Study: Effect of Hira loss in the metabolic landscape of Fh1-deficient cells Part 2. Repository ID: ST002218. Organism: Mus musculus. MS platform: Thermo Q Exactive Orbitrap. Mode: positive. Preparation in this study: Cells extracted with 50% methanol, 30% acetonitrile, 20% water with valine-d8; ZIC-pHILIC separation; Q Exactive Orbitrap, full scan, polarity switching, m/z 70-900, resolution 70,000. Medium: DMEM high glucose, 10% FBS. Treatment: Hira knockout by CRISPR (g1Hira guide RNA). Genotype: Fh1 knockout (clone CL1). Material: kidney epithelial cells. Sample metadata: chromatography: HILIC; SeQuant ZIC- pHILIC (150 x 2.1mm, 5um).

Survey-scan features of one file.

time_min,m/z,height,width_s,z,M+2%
10.81,332.561,6.3e6,11,2,-
10.81,136.062,1.6e6,16,-,-
10.81,272.171,1.6e6,11,-,-
10.81,102.128,1.6e6,14,1,-
10.83,664.116,2.1e7,11,1,-
10.83,83.060,3.1e6,25,-,-
10.83,361.182,2.9e6,10,1,-
10.83,123.055,2.3e6,30,1,-
10.83,118.061,1.5e6,7,-,-
10.85,519.179,1.3e7,17,1,8
10.85,190.107,2.1e6,40,-,-
10.85,233.059,1.5e6,11,-,-
10.87,308.091,3.2e8,14,1,4
10.87,615.174,6.4e6,16,1,8
10.87,179.048,3.3e6,15,1,6
10.91,227.114,2.2e6,11,1,-
10.93,102.055,7.9e6,4,1,-
10.95,216.063,1.9e7,10,1,-
10.95,427.151,2.0e6,10,1,-
10.97,171.076,4.7e6,7,1,-
10.97,523.147,1.9e6,12,1,-
10.99,148.060,2.3e8,10,1,1
10.99,130.050,6.6e7,11,-,-
10.99,102.055,9.3e6,9,1,-
10.99,84.044,5.9e6,9,1,-
10.99,359.148,1.4e6,11,-,-
11.03,330.073,4.3e6,22,1,6
11.06,490.176,1.5e6,7,-,-
11.08,233.077,1.9e6,6,-,-
11.10,176.103,6.5e6,7,1,-
11.10,159.076,3.5e6,9,1,-
11.10,249.108,2.8e6,9,1,-
11.10,365.105,1.4e6,7,1,-
11.14,491.157,4.2e6,11,1,-
11.14,396.164,1.6e6,30,-,-
11.14,263.087,1.4e6,10,-,-
11.16,185.070,5.0e6,6,-,-
11.18,184.046,3.7e6,5,-,-
11.20,184.065,1.2e7,14,-,-
11.20,184.066,1.2e7,16,-,-
11.20,184.084,3.9e6,19,-,-
11.20,184.140,2.7e6,15,-,-
11.20,120.102,2.6e6,7,-,-
11.20,98.984,2.0e6,9,-,-
11.22,184.142,3.2e6,16,-,-
11.22,184.002,1.7e6,5,-,-
11.24,367.139,1.6e8,15,1,2
11.24,550.205,1.0e7,9,1,4
11.24,578.227,4.7e6,12,1,-
11.24,184.004,3.2e6,12,-,-
11.24,184.089,2.4e6,11,-,-
11.24,184.054,2.0e6,10,-,-
11.26,185.070,6.1e6,11,-,-
11.26,83.060,2.4e6,15,-,-
11.28,184.073,2.0e9,16,1,1
11.28,262.050,6.1e6,35,-,-
11.28,125.000,5.4e6,14,-,-
11.28,206.055,4.0e6,30,-,-
11.28,98.984,2.8e6,11,-,-
11.28,134.045,2.6e6,9,-,-
11.28,102.128,2.5e6,24,-,-
11.30,831.198,1.8e6,7,-,-
11.30,427.106,1.7e6,22,-,-
11.32,184.102,1.8e6,7,-,-
11.37,395.161,1.2e7,30,-,-
11.37,184.067,6.8e6,9,-,-
11.37,275.053,2.5e6,7,-,-
11.39,360.150,4.2e6,22,1,-
11.39,343.123,4.0e6,25,1,-
11.39,104.071,2.6e6,14,-,-
11.39,163.060,1.7e6,21,-,-
11.41,245.113,8.8e6,10,1,-
11.41,428.179,5.8e6,9,1,-
11.41,325.113,2.6e6,19,1,-
11.47,365.105,2.9e6,12,1,-
11.49,830.946,1.7e6,19,-,-
11.55,83.060,1.8e6,7,-,-
11.57,831.030,1.8e6,19,-,-
11.60,192.032,2.8e6,10,-,-
11.64,173.021,1.7e6,8,-,-
11.64,489.114,1.6e6,9,1,-
11.64,98.984,1.5e6,20,-,-
11.68,231.097,5.0e6,11,1,-
11.72,399.144,2.4e7,20,1,4
11.74,146.165,2.2e6,9,1,-
11.74,330.073,1.5e6,23,-,-
11.76,273.119,8.4e6,6,1,-
11.76,234.077,8.4e6,9,1,4
11.76,147.076,5.5e6,29,1,-
11.76,156.077,3.4e6,10,1,-
11.76,262.151,2.2e6,6,1,-
11.78,104.071,5.1e6,41,1,-
11.78,203.052,2.3e6,6,-,-
11.80,308.091,6.5e7,10,1,4
11.80,296.064,8.6e6,7,1,-
11.80,130.050,3.7e6,6,1,-
11.80,519.179,3.3e6,12,1,8
11.80,190.107,1.8e6,50,-,-
11.82,276.119,3.1e6,9,1,-
11.85,83.060,2.0e6,20,-,-
11.85,102.128,1.6e6,9,-,-
11.87,104.107,5.5e7,5,-,-
11.87,214.091,4.9e6,47,1,-
11.89,132.077,2.1e6,11,-,-
11.89,423.131,2.1e6,9,1,-
11.91,212.043,1.4e7,10,1,-
11.91,608.088,9.7e6,11,1,5
11.91,213.098,7.7e6,47,1,5
11.91,204.087,5.7e6,7,1,-
11.91,625.115,2.2e6,11,1,7
11.91,138.055,1.7e6,9,-,-
11.99,83.060,1.6e6,9,-,-
12.03,104.103,1.5e6,10,-,-
12.05,399.144,2.8e6,6,1,-
12.05,104.110,1.7e6,11,-,-
12.09,104.107,2.7e8,10,1,-
12.09,105.110,1.4e7,16,1,-
12.12,428.036,5.7e6,21,1,-
12.12,130.050,3.6e6,12,-,-
12.12,258.110,2.8e6,9,-,-
12.12,83.060,1.6e6,178,-,-
12.14,204.087,2.6e6,9,1,-
12.16,104.107,2.4e8,7,-,-
12.16,335.073,4.9e6,9,1,-
12.20,98.984,3.4e6,15,-,-
12.20,416.860,2.4e6,24,-,-
12.20,140.011,1.5e6,14,-,-
12.41,617.948,3.9e6,34,-,-
12.41,706.368,1.7e6,35,-,-
12.43,618.073,3.9e6,38,-,-
12.43,618.198,2.6e6,38,-,-
12.43,706.225,2.0e6,43,-,-
12.45,265.112,5.1e6,23,1,5
12.45,705.939,1.6e6,38,-,-
12.47,171.113,5.0e6,10,-,-
12.47,617.822,2.8e6,38,2,-
12.60,191.066,1.7e6,9,1,-
12.70,184.073,1.7e7,45,-,-
12.70,706.082,2.0e6,39,-,-
12.72,291.130,4.5e7,9,1,1
12.74,584.089,7.9e6,10,1,4
12.74,405.009,4.9e6,10,1,3
12.74,422.036,2.7e6,11,1,-
12.76,242.642,6.2e6,11,2,-
12.78,205.155,1.9e6,11,1,-
12.87,327.596,1.4e6,10,2,-
12.89,147.076,1.6e7,5,1,-
12.89,132.077,8.8e6,4,-,-
12.89,258.110,7.9e6,4,-,-
12.89,130.050,4.7e6,5,-,-
12.91,194.085,4.7e6,299,1,6
12.93,508.003,2.4e7,15,1,3
12.95,212.095,1.2e8,80,1,5
12.97,136.062,3.7e6,24,1,-
12.97,290.146,2.6e6,10,1,-
13.01,375.114,8.2e6,9,1,2
13.31,238.038,2.5e7,9,1,4
13.35,613.159,5.5e6,9,1,10
13.35,104.071,3.4e6,314,-,-
13.35,714.893,1.5e6,39,-,-
13.35,307.083,1.5e6,9,2,-
13.39,714.726,2.0e6,35,-,-
13.41,203.150,6.2e6,13,1,-
13.41,714.642,2.0e6,51,-,-
13.50,263.087,3.2e6,9,1,-
13.54,714.809,1.9e6,39,-,-
13.67,714.559,1.6e6,37,-,-
13.69,171.113,5.8e6,145,-,-
13.73,502.002,3.4e6,20,1,4
13.75,484.976,2.2e6,18,1,5
13.88,357.249,2.2e6,13,1,-
13.92,189.160,1.0e7,12,1,-
14.09,464.081,2.1e6,9,1,-
14.11,483.992,1.4e6,23,1,-
14.15,424.102,1.5e7,9,1,4
14.17,446.084,1.5e6,10,1,-
14.22,137.071,1.3e8,14,1,-
14.40,598.068,2.6e6,9,1,6
14.47,161.128,2.9e6,14,1,-
14.70,455.081,4.1e6,10,1,4
14.74,246.181,9.6e6,11,1,1
15.10,171.113,5.1e6,100,-,-
15.25,130.086,2.3e7,11,1,-
15.25,358.200,2.0e7,13,1,4
15.25,148.116,3.5e6,11,1,-
15.25,423.183,1.6e6,19,1,13
15.25,169.095,1.5e6,15,-,-
15.27,147.113,5.3e7,11,1,1
15.29,146.165,3.5e6,16,1,-
15.65,386.206,9.5e6,15,1,4
15.67,175.119,1.3e8,16,1,-
15.67,146.165,3.4e6,9,1,-
15.67,176.116,1.7e6,16,1,-
15.86,189.135,2.0e6,13,1,-
16.80,146.165,2.7e6,40,-,-
16.87,171.113,5.0e6,20,-,-
17.02,239.139,2.2e6,320,-,-
17.17,171.113,4.8e6,29,-,-
17.36,146.165,3.4e6,31,-,-
17.55,234.077,4.7e6,142,-,-
17.80,212.033,1.7e6,21,-,-
17.82,274.935,1.9e6,20,-,-
17.85,314.903,4.7e6,16,-,-
17.85,658.775,3.1e6,14,-,-
17.85,128.948,2.8e6,15,-,-
17.85,782.775,1.8e6,14,1,-
17.85,276.914,1.5e6,16,-,-
17.87,252.928,1.3e7,18,1,1
17.87,610.865,4.6e6,15,1,8
17.87,420.867,2.5e6,16,-,-
17.87,128.960,2.2e6,11,-,-
17.87,720.775,1.9e6,15,1,-
17.87,853.794,1.8e6,14,1,-
17.89,234.918,1.3e8,18,1,1
17.89,274.910,9.4e7,16,-,-
17.89,168.946,7.2e7,19,1,-
17.89,318.900,4.5e7,16,1,2
17.89,296.918,2.3e7,18,1,-
17.89,424.864,1.6e7,16,1,3
17.89,380.900,1.5e7,16,1,3
17.89,464.883,1.3e7,16,1,5
17.89,548.865,1.1e7,16,1,6
17.89,654.829,8.8e6,14,1,5
17.89,800.812,6.9e6,14,-,-
17.89,592.829,6.2e6,15,-,-
17.89,694.848,5.3e6,14,1,5
17.89,884.794,4.3e6,14,1,5
17.89,778.830,3.4e6,14,1,5
17.89,592.802,2.9e6,14,-,-
17.89,727.820,2.3e6,11,1,-
17.89,769.812,2.0e6,12,1,-
17.89,685.829,2.0e6,14,1,-
17.89,760.793,1.9e6,14,1,-
17.89,354.895,1.9e6,14,-,-
17.89,442.901,1.8e6,16,-,-
17.89,643.838,1.5e6,15,-,-
17.89,862.812,1.5e6,15,-,-
17.91,128.953,4.6e8,19,1,1
17.91,340.882,4.3e7,16,1,2
17.91,402.882,2.4e7,16,1,3
17.91,380.874,2.4e7,16,1,2
17.91,446.846,1.6e7,16,1,3
17.91,486.865,1.4e7,16,1,4
17.91,526.883,1.1e7,16,1,4
17.91,208.938,1.0e7,18,-,-
17.91,570.847,1.0e7,16,1,5
17.91,632.847,1.0e7,15,1,6
17.91,716.829,8.6e6,14,1,6
17.91,486.839,8.4e6,16,1,3
17.91,552.810,8.1e6,14,1,4
17.91,508.847,7.9e6,15,1,4
17.91,212.936,5.3e6,18,1,-
17.91,738.811,5.1e6,14,1,5
17.91,614.811,4.7e6,14,1,3
17.91,358.892,4.6e6,16,1,-
17.91,822.794,4.3e6,14,1,-
17.91,698.793,3.8e6,14,-,-
17.91,636.793,3.8e6,14,1,-
17.91,358.918,2.6e6,19,-,-
17.91,842.803,1.8e6,12,1,-
17.91,811.803,1.6e6,12,-,-
17.93,676.811,5.5e6,15,1,-
17.93,530.829,5.0e6,15,-,-
17.93,758.820,1.4e6,14,1,-
17.93,804.758,1.4e6,15,-,-
17.95,275.914,2.2e6,18,-,-
17.95,128.968,1.7e6,6,-,-
17.97,79.021,1.5e6,376,-,-
18.08,290.884,9.8e6,8,1,7
18.08,334.874,5.0e6,6,1,7
18.08,356.856,3.9e6,8,-,-
18.08,396.848,2.4e6,6,-,-
18.08,418.856,2.2e6,8,-,-
18.08,396.874,1.7e6,6,-,-
18.08,480.857,1.6e6,8,-,-
18.08,462.820,1.5e6,6,-,-
18.08,440.838,1.4e6,6,-,-
18.10,250.892,1.8e7,8,1,7
18.10,184.920,1.2e7,9,1,7
18.10,312.892,2.7e6,8,1,7
18.10,268.902,1.9e6,8,-,-
18.12,144.927,7.7e7,10,1,7
18.12,306.858,5.2e6,6,1,13
18.12,350.848,2.8e6,6,1,13
18.12,372.830,2.1e6,8,-,-
18.14,266.865,1.1e7,8,1,14
18.14,78.956,5.0e6,14,-,-
18.14,328.866,1.6e6,8,-,-
18.16,160.901,5.3e7,11,1,15
18.16,200.894,8.8e6,10,1,14
18.16,282.839,8.0e6,10,1,19
18.16,322.832,2.9e6,9,-,-
18.16,366.822,2.0e6,8,-,-
18.16,344.840,1.4e6,10,-,-
18.20,176.875,2.1e7,10,1,23
18.20,94.930,7.8e6,11,-,-
18.20,216.868,4.7e6,10,-,-
18.20,298.813,3.7e6,9,1,29
18.24,250.051,5.7e6,32,1,8
18.43,146.165,4.2e6,130,1,-
18.95,79.021,1.5e6,67,-,-
19.10,102.128,1.8e6,92,-,-
19.44,79.021,1.6e6,14,-,-
19.61,79.021,1.5e6,10,-,-
19.78,102.128,1.7e6,58,-,-
19.78,79.021,1.6e6,9,-,-
20.04,79.021,1.6e6,11,-,-
20.21,304.248,3.8e6,260,1,-
20.21,287.221,1.7e6,252,-,-
20.91,171.113,5.3e6,183,-,-
20.91,102.128,1.6e6,107,-,-
20.98,146.165,1.9e6,101,-,-
21.17,403.232,9.4e6,11,1,4
21.17,276.196,3.4e6,21,1,-
21.17,425.214,1.6e6,14,1,-
21.23,288.253,2.1e6,13,1,-
22.62,171.113,4.9e6,67,-,-
